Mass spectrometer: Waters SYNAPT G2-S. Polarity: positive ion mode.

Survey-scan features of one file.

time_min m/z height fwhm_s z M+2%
12.83 970.739 4.3e2 18 - -
12.83 768.702 4.0e2 33 - -
12.83 785.573 3.8e2 11 - -
12.83 495.353 3.4e2 33 - -
12.85 688.484 8.8e2 28 - -
12.85 402.357 5.1e2 25 - -
12.85 808.741 4.7e2 17 - -
12.85 694.545 3.6e2 18 - -
12.85 847.703 3.6e2 10 - -
12.85 217.106 3.6e2 24 - -
12.85 430.390 3.5e2 15 - -
12.87 719.519 6.1e2 13 - -
12.87 813.692 4.4e2 16 - -
12.87 856.737 4.3e2 4 - -
12.87 858.706 4.1e2 11 - -
12.87 814.593 4.1e2 12 - -
12.87 645.457 4.0e2 12 - -
12.87 701.531 3.8e2 14 - -
12.87 723.625 3.6e2 5 - -
12.87 663.458 3.5e2 7 - -
12.89 1041.787 4.3e2 15 1 -
12.89 439.194 4.3e2 28 - -
12.90 817.667 6.0e2 18 - -
12.90 782.720 5.0e2 11 1 -
12.90 577.339 3.6e2 19 - -
12.90 843.734 3.4e2 16 - -
12.93 413.266 1.4e3 5 1 -
12.93 845.697 1.2e3 24 1 -
12.93 996.753 1.1e3 10 - -
12.93 824.774 9.6e2 8 1 -
12.93 445.266 8.3e2 10 1 -
12.93 848.770 6.6e2 17 1 -
12.93 844.689 6.6e2 18 - -
12.93 649.480 5.9e2 12 - -
12.93 794.721 5.7e2 13 - -
12.93 826.625 5.6e2 27 - -
12.93 829.725 5.6e2 9 - -
12.93 815.716 5.3e2 5 - -
12.93 820.743 4.9e2 12 1 -
12.93 726.535 4.7e2 16 - -
